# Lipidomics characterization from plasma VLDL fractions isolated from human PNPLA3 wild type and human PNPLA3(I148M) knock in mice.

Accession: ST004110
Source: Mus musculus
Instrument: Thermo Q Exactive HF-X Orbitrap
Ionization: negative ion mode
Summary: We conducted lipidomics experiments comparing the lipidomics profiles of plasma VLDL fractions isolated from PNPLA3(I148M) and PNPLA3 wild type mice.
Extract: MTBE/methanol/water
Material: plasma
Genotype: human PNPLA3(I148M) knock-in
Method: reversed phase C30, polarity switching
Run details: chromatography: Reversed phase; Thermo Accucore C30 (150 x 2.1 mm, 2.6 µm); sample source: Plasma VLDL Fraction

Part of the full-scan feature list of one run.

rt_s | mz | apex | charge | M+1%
967 | 539.5046 | 5.9e4 | - | -
968 | 677.5458 | 9.6e4 | - | -
968 | 232.9321 | 1.2e5 | - | -
968 | 225.8971 | 1.1e5 | - | -
968 | 346.9973 | 7.9e4 | - | -
969 | 260.9161 | 9.1e4 | - | -
969 | 209.9265 | 5.4e4 | - | -
970 | 709.6473 | 9.0e4 | - | -
971 | 536.8643 | 9.1e4 | - | -
971 | 203.0602 | 6.8e4 | - | -
971 | 349.8751 | 5.7e4 | - | -
971 | 411.3853 | 5.2e4 | - | -
972 | 498.7852 | 1.5e5 | - | -
972 | 350.8676 | 1.5e5 | - | -
972 | 239.9030 | 8.2e4 | - | -
973 | 609.5583 | 9.8e4 | - | -
973 | 731.6228 | 7.5e4 | - | -
974 | 640.8103 | 7.3e4 | - | -
974 | 758.9430 | 5.7e4 | - | -
975 | 287.0696 | 7.3e4 | - | -
975 | 399.9606 | 7.2e4 | - | -
975 | 414.1251 | 6.0e4 | - | -
975 | 342.0537 | 7.7e4 | - | -
975 | 247.7938 | 6.9e4 | - | -
976 | 209.1543 | 7.6e4 | - | -
977 | 249.9640 | 2.1e5 | - | -
977 | 443.1517 | 9.1e4 | - | -
977 | 610.8419 | 7.2e4 | - | -
978 | 312.9114 | 1.6e5 | - | -
978 | 372.1274 | 7.3e4 | - | -
979 | 498.7851 | 2.0e5 | - | -
979 | 358.8996 | 1.9e5 | - | -
979 | 248.8272 | 1.1e5 | - | -
979 | 562.8747 | 1.0e5 | - | -
979 | 262.9897 | 8.2e4 | - | -
979 | 690.9560 | 7.2e4 | - | -
980 | 259.9360 | 9.6e4 | - | -
980 | 237.0757 | 8.8e4 | - | -
980 | 288.9367 | 8.0e4 | - | -
980 | 472.9363 | 7.8e4 | - | -
980 | 500.9071 | 7.1e4 | - | -
980 | 385.1351 | 6.3e4 | - | -
982 | 231.1103 | 8.4e4 | - | -
982 | 292.0906 | 7.7e4 | - | -
982 | 294.1796 | 6.6e4 | - | -
982 | 454.4357 | 6.4e4 | - | -
982 | 218.0782 | 6.2e4 | - | -
983 | 414.1250 | 9.4e4 | - | -
983 | 249.1200 | 8.4e4 | - | -
984 | 209.1544 | 8.6e4 | - | -
984 | 300.0818 | 8.1e4 | - | -
984 | 348.8594 | 7.5e4 | - | -
985 | 280.0901 | 9.6e4 | - | -
985 | 212.9652 | 6.2e4 | - | -
986 | 249.2141 | 7.6e4 | - | -
987 | 249.1175 | 8.7e4 | - | -
987 | 425.4005 | 7.2e4 | - | -
987 | 288.9363 | 7.1e4 | - | -
987 | 497.4587 | 7.0e4 | - | -
987 | 468.4509 | 6.0e4 | - | -
989 | 248.8302 | 9.8e4 | - | -
989 | 582.9092 | 9.0e4 | - | -
989 | 311.1693 | 8.7e4 | - | -
990 | 285.9093 | 1.2e5 | - | -
990 | 245.9891 | 8.1e4 | - | -
990 | 230.0415 | 8.0e4 | - | -
990 | 250.1607 | 7.5e4 | - | -
990 | 317.9656 | 7.3e4 | - | -
990 | 458.8951 | 6.4e4 | - | -
990 | 573.8922 | 6.0e4 | - | -
990 | 301.5284 | 4.9e4 | - | -
991 | 484.9552 | 8.2e4 | - | -
991 | 247.7947 | 7.4e4 | - | -
991 | 439.8893 | 6.8e4 | - | -
991 | 227.9818 | 6.4e4 | - | -
991 | 203.0602 | 5.0e4 | - | -
992 | 249.9638 | 1.3e5 | - | -
992 | 350.8676 | 1.7e5 | - | -
992 | 562.8747 | 1.1e5 | - | -
992 | 287.0695 | 1.0e5 | - | -
992 | 455.1519 | 9.4e4 | - | -
992 | 376.0678 | 5.9e4 | - | -
992 | 640.8096 | 5.1e4 | - | -
993 | 224.9794 | 1.4e5 | - | -
993 | 235.9194 | 6.6e4 | - | -
994 | 249.9639 | 1.5e5 | - | -
994 | 840.9463 | 7.8e4 | - | -
994 | 349.8747 | 7.1e4 | - | -
994 | 315.0824 | 6.8e4 | - | -
994 | 411.3854 | 6.4e4 | - | -
995 | 231.0488 | 9.4e4 | - | -
997 | 249.2142 | 1.1e5 | - | -
997 | 701.5856 | 9.0e4 | - | -
997 | 231.1103 | 8.0e4 | - | -
1000 | 446.9065 | 1.7e5 | - | -
1000 | 306.9194 | 9.3e4 | - | -
1000 | 540.8584 | 9.7e4 | - | -
1000 | 278.1112 | 8.6e4 | - | -
1001 | 225.8971 | 1.3e5 | - | -
1001 | 216.1180 | 1.0e5 | - | -
1001 | 371.9019 | 9.0e4 | - | -
1001 | 386.1301 | 7.8e4 | - | -
1001 | 372.1275 | 7.2e4 | - | -
1001 | 227.0282 | 7.1e4 | - | -
1001 | 425.4009 | 6.2e4 | - | -
1002 | 538.9266 | 9.8e4 | - | -
1002 | 652.8286 | 8.6e4 | - | -
1003 | 311.1692 | 1.1e5 | - | -
1003 | 339.9049 | 7.2e4 | - | -
1004 | 249.9639 | 1.4e5 | - | -
1004 | 235.9192 | 6.3e4 | - | -
1004 | 455.4113 | 5.6e4 | - | -
1004 | 528.4703 | 5.2e4 | - | -
1005 | 243.0604 | 1.2e5 | - | -
1005 | 329.1586 | 9.2e4 | - | -
1005 | 280.0901 | 9.1e4 | - | -
1005 | 230.0976 | 7.8e4 | - | -
1005 | 264.9344 | 6.6e4 | - | -
1006 | 403.0932 | 1.2e5 | - | -
1006 | 550.8804 | 1.0e5 | - | -
1006 | 238.0078 | 7.9e4 | - | -
1006 | 534.9315 | 6.8e4 | - | -
1007 | 560.8766 | 2.1e5 | - | -
1007 | 562.8740 | 9.4e4 | - | -
1007 | 770.9614 | 7.3e4 | - | -
1007 | 250.1605 | 8.3e4 | - | -
1007 | 482.4667 | 7.6e4 | - | -
1007 | 367.9074 | 5.9e4 | - | -
1008 | 414.1251 | 7.5e4 | - | -
1008 | 248.8309 | 7.2e4 | - | -
1008 | 219.0985 | 6.8e4 | - | -
1009 | 362.9417 | 9.4e4 | - | -
1009 | 537.5261 | 5.9e4 | - | -
1010 | 249.9639 | 1.7e5 | - | -
1010 | 756.9452 | 9.5e4 | - | -
1010 | 743.5965 | 6.7e4 | - | -
1010 | 235.9331 | 6.3e4 | - | -
1011 | 483.4428 | 1.4e5 | - | -
1011 | 482.9578 | 9.7e4 | - | -
1011 | 497.4589 | 9.0e4 | - | -
1011 | 209.1543 | 7.4e4 | - | -
1012 | 248.7296 | 1.4e5 | - | -
1012 | 313.0465 | 7.0e4 | - | -
1012 | 346.9973 | 6.9e4 | - | -
1013 | 224.9814 | 1.5e5 | - | -
1013 | 498.7852 | 1.5e5 | - | -
1013 | 350.8677 | 1.2e5 | - | -
1013 | 312.9113 | 1.2e5 | - | -
1013 | 232.9320 | 1.1e5 | - | -
1013 | 248.8265 | 9.9e4 | - | -
1013 | 762.6027 | 8.3e4 | - | -
1013 | 390.8710 | 7.1e4 | - | -
1013 | 294.1796 | 6.7e4 | - | -
1013 | 273.1205 | 6.7e4 | - | -
1014 | 454.4354 | 7.5e4 | - | -
1014 | 658.8199 | 6.7e4 | - | -
1014 | 567.5370 | 5.6e4 | - | -
1015 | 814.6019 | 1.1e5 | - | -
1015 | 920.9529 | 6.6e4 | - | -
1015 | 642.8067 | 5.9e4 | - | -
1016 | 467.4477 | 2.2e5 | - | -
1016 | 358.8995 | 1.5e5 | - | -
1018 | 238.0080 | 1.0e5 | - | -
1018 | 315.0820 | 8.4e4 | - | -
1018 | 278.1111 | 8.3e4 | - | -
1018 | 236.1056 | 6.1e4 | - | -
1018 | 208.0495 | 5.9e4 | - | -
1019 | 249.0143 | 1.2e5 | - | -
1019 | 536.8642 | 9.6e4 | - | -
1019 | 218.0781 | 9.3e4 | - | -
1019 | 425.4007 | 9.3e4 | - | -
1019 | 357.1532 | 9.1e4 | - | -
1019 | 719.5874 | 9.1e4 | - | -
1019 | 857.6768 | 7.9e4 | - | -
1019 | 414.1249 | 7.7e4 | - | -
1021 | 231.0487 | 9.2e4 | - | -
1021 | 610.8428 | 9.1e4 | - | -
1022 | 540.8583 | 8.1e4 | - | -
1022 | 362.9418 | 7.3e4 | - | -
1022 | 328.9044 | 7.3e4 | - | -
1023 | 624.8600 | 1.0e5 | - | -
1023 | 709.6477 | 8.3e4 | - | -
1024 | 248.8284 | 9.6e4 | - | -
1025 | 583.5310 | 7.0e4 | - | -
1025 | 225.8971 | 5.5e4 | - | -
1026 | 248.9371 | 1.4e5 | - | -
1026 | 325.1846 | 1.4e5 | - | -
1026 | 693.6538 | 1.1e5 | - | -
1026 | 840.9460 | 8.8e4 | - | -
1026 | 288.9366 | 8.0e4 | - | -
1026 | 772.9594 | 7.4e4 | - | -
1026 | 497.4584 | 5.7e4 | - | -
1027 | 262.9897 | 1.0e5 | - | -
1027 | 472.9362 | 7.7e4 | - | -
1028 | 731.6219 | 1.1e5 | - | -
1028 | 703.5931 | 8.1e4 | - | -
1028 | 208.0726 | 7.7e4 | - | -
1028 | 456.8980 | 7.2e4 | - | -
1029 | 219.0984 | 6.5e4 | - | -
1029 | 567.5376 | 8.0e4 | - | -
